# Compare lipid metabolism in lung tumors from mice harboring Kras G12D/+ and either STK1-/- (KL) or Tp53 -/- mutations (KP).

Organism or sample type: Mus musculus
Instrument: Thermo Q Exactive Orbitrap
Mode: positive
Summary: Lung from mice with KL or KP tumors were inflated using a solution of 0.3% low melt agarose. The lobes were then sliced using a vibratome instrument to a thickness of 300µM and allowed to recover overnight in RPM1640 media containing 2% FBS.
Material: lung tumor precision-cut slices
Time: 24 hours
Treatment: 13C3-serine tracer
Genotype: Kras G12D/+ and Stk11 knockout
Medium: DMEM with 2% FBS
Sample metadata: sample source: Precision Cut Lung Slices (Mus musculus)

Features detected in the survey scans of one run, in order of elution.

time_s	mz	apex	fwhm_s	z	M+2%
487	1290.629	5.2e6	5	1	25
487	947.553	4.2e6	5	1	18
487	972.480	2.5e6	4	2	-
487	974.957	1.3e6	4	2	-
487	581.243	1.0e6	5	1	-
487	1291.131	9.6e5	4	1	-
488	696.353	4.7e6	6	-	-
488	588.366	1.7e6	7	1	6
488	675.260	1.5e6	6	1	8
488	656.808	1.2e6	5	2	-
488	1273.603	1.0e6	5	1	29
489	602.381	7.8e5	6	1	-
489	686.438	4.2e6	6	1	7
490	844.533	7.4e5	25	1	-
490	669.486	7.3e5	13	-	-
491	608.392	2.4e6	6	1	6
491	678.470	9.2e5	9	1	-
491	504.306	1.3e6	6	1	10
491	676.417	7.0e5	6	1	-
492	622.408	4.2e6	7	1	7
492	570.356	8.7e5	7	1	-
492	756.481	7.7e5	7	1	-
493	644.429	7.5e5	6	1	-
494	676.455	1.1e6	8	1	-
494	566.345	8.8e5	7	1	-
494	501.340	8.5e5	4	1	-
495	688.455	8.0e5	9	1	-
497	580.360	2.1e6	6	1	12
498	646.443	1.5e6	6	1	8
499	562.326	3.5e6	6	1	7
499	1069.716	2.1e6	4	1	23
499	583.419	1.8e6	6	1	7
500	602.381	2.6e6	5	1	7
501	686.438	5.9e6	6	1	6
501	828.538	3.3e6	6	1	-
501	708.420	9.9e5	6	1	-
501	850.520	7.2e5	9	1	-
502	761.496	9.2e5	10	1	13
503	1005.688	9.3e5	4	1	22
503	762.528	8.3e5	16	1	-
504	963.641	6.7e6	5	1	22
504	504.306	4.2e6	6	1	10
504	846.549	1.6e6	17	1	14
504	985.623	1.6e6	5	1	23
505	700.454	7.1e6	5	1	8
505	680.449	3.4e6	5	1	8
505	722.436	1.1e6	5	1	8
506	523.324	2.3e6	6	1	5
506	669.332	1.1e6	5	1	9
507	683.543	3.6e6	4	1	9
507	664.418	7.0e5	10	1	9
510	634.538	1.1e6	4	1	7
510	550.387	2.3e6	6	1	4
511	563.551	6.3e6	4	1	7
514	543.418	3.4e6	5	1	5
515	600.403	8.8e5	5	1	8
517	570.400	1.1e6	6	1	7
520	777.492	1.4e6	10	-	-
522	712.455	2.1e6	7	1	7
522	628.397	8.2e5	6	1	-
522	854.554	1.7e6	9	1	-
523	734.437	8.0e5	5	1	-
523	925.726	3.0e6	6	1	21
523	760.512	1.5e6	6	1	-
523	788.544	1.2e6	18	-	-
523	849.694	7.2e5	5	1	18
523	782.495	7.0e5	4	1	-
524	688.455	1.3e6	6	1	9
524	710.437	8.2e5	4	1	-
525	530.358	9.6e5	7	1	-
526	830.554	4.3e6	7	1	-
526	726.470	2.0e6	5	1	11
527	565.400	3.3e6	7	1	5
527	508.376	3.7e6	7	1	4
527	803.658	1.7e6	4	1	13
527	542.412	8.1e5	6	-	-
528	538.387	2.0e6	6	1	5
528	852.538	2.8e6	15	1	-
528	508.412	2.5e6	6	1	4
529	510.391	3.5e6	6	1	5
530	646.407	9.4e5	6	1	12
530	672.459	7.9e5	6	1	9
531	870.549	8.4e5	23	-	-
532	699.496	1.6e6	6	1	10
533	501.371	2.9e6	5	1	5
533	523.353	9.9e5	5	1	-
534	686.475	9.6e5	5	1	10
535	610.387	1.2e6	6	1	-
535	786.528	1.3e6	15	1	-
536	642.413	1.4e6	6	1	9
536	654.332	1.0e6	5	1	7
537	637.305	7.3e5	5	1	9
539	804.539	1.2e6	6	1	-
539	720.517	1.6e6	6	1	8
539	850.520	1.4e6	12	-	-
544	503.371	1.0e6	6	1	-
548	731.570	9.6e5	5	1	10
551	734.569	1.4e6	2	1	-
551	524.371	1.2e6	2	-	-
551	637.305	8.6e5	2	-	-
553	761.496	1.7e6	5	1	10
553	772.512	1.2e6	17	1	-
554	771.645	3.7e6	4	1	13
554	793.627	2.2e6	4	1	11
556	552.402	1.9e6	6	1	5
557	728.486	8.7e5	5	1	11
558	752.486	2.2e6	6	1	10
559	812.542	2.4e6	22	1	-
561	766.501	1.2e6	6	1	-
563	761.496	1.6e6	7	1	10
564	578.417	1.2e6	5	1	6
565	598.431	1.3e6	5	1	6
566	838.559	2.1e6	29	-	-
566	770.496	1.9e6	24	1	-
566	794.495	8.8e5	41	-	-
567	619.613	1.1e6	4	1	9
567	816.574	8.7e5	21	-	-
570	810.525	2.3e6	13	1	-
570	796.512	7.4e5	56	1	-
572	508.436	1.7e6	6	1	7
576	557.208	2.6e6	5	1	4
576	828.538	3.7e6	6	1	-
576	746.496	8.8e5	6	1	-
578	839.562	1.1e6	29	-	-
579	836.542	1.4e6	19	1	-
580	745.520	9.2e5	13	-	-
581	823.657	2.4e6	4	1	19
581	604.433	1.9e6	6	1	7
581	622.443	9.4e5	10	1	-
581	925.724	3.5e6	60	1	22
582	744.517	2.1e6	13	-	-
582	536.407	9.0e5	6	1	-
582	722.533	8.5e5	5	1	-
585	538.423	1.0e6	5	1	-
585	812.543	2.3e6	7	-	-
586	856.569	1.5e6	10	1	-
586	840.574	7.1e5	45	-	-
587	814.559	4.5e6	27	1	-
588	720.517	8.5e5	7	-	-
589	750.563	1.5e6	7	1	14
589	798.587	7.2e5	4	1	-
590	606.476	5.0e6	5	1	6
590	803.542	2.5e6	4	1	15
590	852.537	1.7e6	7	1	-
590	628.457	7.7e5	5	1	-
591	770.532	1.9e6	20	1	-
593	962.791	1.1e6	41	-	-
594	673.589	1.4e6	33	1	13
594	963.794	7.0e5	40	-	-
595	941.698	7.6e5	59	1	-
596	768.514	1.3e6	8	1	-
597	794.532	9.8e5	8	1	-
598	689.435	2.2e6	5	1	7
598	684.480	1.6e6	5	1	10
598	667.454	1.3e6	5	1	8
600	576.465	9.3e5	5	1	-
601	606.449	1.2e6	6	1	-
601	818.590	1.1e6	16	-	-
602	860.313	1.2e6	5	1	11
603	620.491	1.0e6	5	1	-
604	858.527	8.0e5	5	1	-
604	823.490	7.9e5	5	1	-
604	754.501	8.3e5	16	-	-
605	711.646	1.0e6	4	1	13
605	756.552	9.1e5	16	1	-
605	862.624	3.7e6	6	1	21
605	722.532	2.9e6	5	1	9
605	759.929	1.9e6	6	2	-
605	1065.703	1.3e6	6	1	30
606	657.234	7.4e6	6	1	7
606	510.451	5.0e6	7	1	6
606	762.563	1.8e6	5	1	12
606	1540.833	1.6e6	6	1	45
606	1518.851	1.5e6	5	1	46
606	849.693	1.9e6	61	-	-
606	790.558	1.0e6	14	-	-
606	776.569	7.0e5	10	-	-
607	710.496	4.8e6	7	1	8
607	580.433	3.9e6	5	1	6
608	693.469	3.4e6	6	1	8
608	715.451	3.0e6	6	1	8
610	694.501	5.2e6	6	1	10
610	850.696	1.1e6	44	-	-
610	774.563	6.2e6	16	1	-
611	566.441	9.0e5	5	1	-
611	872.527	8.7e5	6	1	-
612	775.490	2.5e6	6	1	13
612	810.527	2.2e6	7	1	-
612	757.479	1.2e6	6	1	12
612	824.527	1.1e6	6	1	-
612	822.563	4.5e6	9	1	-
612	571.471	2.6e6	6	1	-
612	793.501	1.4e6	6	1	12
612	815.483	1.3e6	5	-	-
612	807.501	1.2e6	8	-	-
612	848.527	1.2e6	5	1	-
612	899.709	1.0e6	59	-	-
613	606.448	8.0e6	6	1	7
613	816.574	2.7e6	12	1	-
613	800.579	1.2e6	9	-	-
614	545.456	2.6e6	5	1	-
614	734.496	1.1e6	5	1	-
614	751.490	1.0e6	7	1	-
614	1169.714	9.3e5	5	1	30
614	745.500	9.0e5	6	1	-
614	814.558	4.8e6	10	1	-
614	727.490	1.3e6	5	1	-
614	762.527	7.0e5	6	1	-
615	722.532	3.0e6	5	1	9
615	1153.719	1.5e6	5	1	40
615	709.479	1.2e6	5	1	-
615	1156.738	1.1e6	5	1	23
615	632.464	9.5e5	5	1	-
615	798.563	6.9e6	6	1	-
616	564.401	9.5e5	5	1	-
616	988.941	1.8e6	12	1	-
616	509.455	8.0e5	5	1	-
617	741.466	2.9e6	8	1	8
617	674.475	1.0e6	7	1	-
617	767.483	9.2e5	8	-	-
617	697.657	5.3e6	4	1	13
617	841.641	1.7e6	6	1	-
617	595.471	1.7e6	6	1	-
618	719.485	7.5e6	8	1	8
618	784.512	1.2e6	5	-	-
618	893.323	1.2e6	6	1	12
618	528.192	8.9e5	6	1	-
619	867.516	6.9e6	6	1	18
619	760.511	1.3e6	5	1	-
619	881.517	7.8e5	6	1	-
620	831.495	4.8e6	5	1	13
620	889.498	2.8e6	10	1	18
620	898.542	1.2e6	7	1	18
620	800.530	8.4e5	4	1	-
620	743.485	7.6e5	6	1	-
621	536.467	3.1e6	6	1	7
622	825.505	8.4e6	5	1	14
622	860.542	7.7e6	6	1	16
622	843.517	4.1e6	6	1	15
622	807.495	2.8e6	5	1	-
622	850.541	1.4e6	15	1	13
622	865.498	1.5e6	6	1	-
622	672.457	7.2e5	6	1	-
623	819.516	7.8e6	5	1	13
623	585.240	7.2e6	5	1	4
623	750.564	3.8e6	5	1	10
623	756.517	2.1e6	7	-	-
623	590.480	1.1e6	6	1	-
623	783.495	5.6e6	5	1	12
623	841.498	3.0e6	5	1	-
623	752.507	8.1e5	6	-	-
624	824.580	1.2e6	11	-	-
624	1171.730	9.2e5	5	1	36
624	757.520	8.3e5	8	-	-
625	535.471	2.8e6	7	1	-
625	547.519	2.3e6	5	1	-
625	760.498	9.7e5	5	1	-
625	753.505	4.9e6	5	1	10
625	621.487	4.4e6	6	1	7
625	735.495	2.7e6	5	1	10
625	793.500	2.5e6	6	1	-
625	771.516	2.4e6	6	1	-
625	948.800	2.4e6	28	-	-
625	992.738	1.1e6	6	1	22
625	724.511	9.1e5	6	-	-
625	642.529	8.9e5	17	-	-
626	540.503	6.0e6	5	1	8
626	810.527	5.0e6	6	1	-
626	788.543	2.5e6	7	1	-
626	776.580	2.4e6	12	1	-
626	923.779	1.5e6	75	-	-
626	730.500	1.0e6	6	1	-
626	729.543	1.7e6	5	1	-
627	685.479	1.9e6	5	1	-
627	721.500	1.7e6	6	1	14
627	724.490	6.9e5	8	1	-
627	632.464	6.6e6	6	1	8
627	673.527	5.7e6	6	1	9
627	767.482	5.1e6	5	1	-
627	599.493	1.1e6	5	-	-
627	842.590	1.1e6	6	-	-
627	1489.994	1.1e6	4	1	-
627	1511.976	9.3e5	4	1	-
628	882.753	2.5e6	75	-	-
628	703.490	1.1e6	6	1	-
628	948.558	9.1e5	5	1	-
628	874.543	4.9e6	6	1	-
628	857.516	3.6e6	6	1	-
628	851.520	1.9e6	5	1	15
629	887.563	1.2e6	6	1	42
629	692.521	9.7e5	5	1	-
629	1225.740	7.4e5	8	1	39
630	924.558	2.2e6	4	1	-
630	833.516	1.3e6	18	1	17
630	907.532	1.0e6	5	1	19
631	725.512	1.1e6	13	-	-
631	780.515	1.5e6	10	1	-
631	594.448	7.3e5	6	1	-
632	859.532	1.7e6	7	-	-
632	877.562	1.4e6	6	-	-
632	1411.945	2.7e6	4	1	35
632	754.532	7.0e5	5	1	-
633	1389.963	6.4e6	5	1	39
633	717.466	5.9e6	6	1	9
633	1439.979	1.7e6	5	1	-
633	1406.990	9.2e5	4	1	42
633	1461.961	8.3e5	6	-	-
633	860.542	4.6e6	5	1	24
633	827.521	1.1e6	9	1	-
634	671.502	2.4e6	5	1	-
634	1370.968	7.0e5	5	1	47
634	769.500	5.7e6	6	1	-
634	843.515	1.7e6	6	1	-
634	1503.994	1.2e6	4	1	53
634	808.584	9.3e5	8	1	-
634	791.482	8.1e5	5	1	-
635	759.495	6.0e6	5	1	13
635	680.521	1.8e6	5	1	14
635	804.552	1.2e6	5	1	-
635	798.526	7.0e5	8	-	-
635	826.543	8.2e6	5	1	12
635	647.502	4.0e6	5	1	11
635	837.546	3.2e6	6	-	-
635	819.517	2.0e6	5	1	-
635	623.385	1.8e6	4	1	-
635	817.498	1.6e6	6	1	-
635	566.453	1.5e6	6	1	-
635	738.506	1.3e6	4	1	-
635	673.588	1.0e6	15	1	-
636	561.487	3.3e6	5	1	9
636	753.505	3.2e6	5	1	-
636	720.516	2.6e6	6	1	-
636	750.527	1.6e6	5	1	-
636	794.531	1.3e6	17	-	-
636	831.498	9.1e5	5	1	-
636	733.500	8.2e5	4	-	-
636	747.516	4.6e6	5	1	11
637	711.495	5.2e6	5	1	7
637	729.505	4.3e6	6	1	15
637	793.498	2.3e6	4	1	-
637	661.527	8.1e5	6	1	-
637	744.515	8.1e5	8	1	-
637	642.436	7.5e5	5	1	-
637	1516.007	1.6e6	4	1	-
637	1513.992	1.2e6	4	1	-
638	1415.978	2.2e6	4	1	34
638	735.563	1.2e6	7	1	-
638	1530.010	8.4e5	5	1	-
639	1463.976	4.9e6	4	1	58
639	1492.009	4.9e6	4	1	50
639	762.506	2.7e6	6	1	-
639	1509.036	1.2e6	4	1	52
639	759.456	9.4e5	5	1	-
639	780.551	2.7e6	7	1	-
639	685.478	7.5e5	5	-	-
640	1459.021	5.9e6	5	1	46
640	678.496	2.9e6	13	1	-
640	806.568	1.8e6	7	1	-
640	1396.984	1.8e6	5	1	47
640	1420.983	1.7e6	4	1	39
640	784.584	1.3e6	6	1	-
640	691.536	8.2e5	5	1	-
640	625.421	7.6e5	5	-	-
640	592.470	7.6e5	6	-	-
640	839.561	4.1e6	11	1	-
640	1621.052	1.8e6	5	1	61
640	690.529	7.8e5	11	-	-
640	668.546	7.3e5	12	-	-
640	752.542	7.2e5	6	-	-
641	821.531	5.6e6	7	1	-
641	786.512	2.3e6	6	-	-
642	838.558	7.8e6	12	-	-
642	822.563	7.3e6	6	1	-
642	608.464	4.1e6	6	1	11
642	1766.056	3.0e6	5	1	64
642	905.513	2.7e6	6	1	24
642	735.498	2.4e6	13	1	-
642	587.503	1.6e6	6	1	-
642	776.542	9.8e5	6	1	-
642	1783.083	8.1e5	4	1	80
643	664.490	7.9e6	5	1	8
643	779.521	4.6e6	5	1	-
643	750.506	3.8e6	5	1	12
643	1580.025	3.0e6	5	1	-
643	1556.026	2.8e6	5	1	-
643	782.568	2.7e6	6	1	-
643	626.511	2.6e6	8	-	-
643	1430.835	2.1e6	5	1	39
643	764.521	1.2e6	3	-	-
643	605.476	1.1e6	9	-	-
643	904.570	9.2e5	4	-	-
643	800.542	9.1e5	9	-	-
643	699.543	8.7e5	12	1	-
643	823.538	7.8e5	7	-	-
643	843.537	1.3e6	6	-	-
643	815.562	1.1e6	4	-	-
644	797.531	2.3e6	4	-	-
644	555.292	1.9e6	6	1	-
644	883.756	1.6e6	50	-	-
644	1735.084	1.2e6	5	1	53
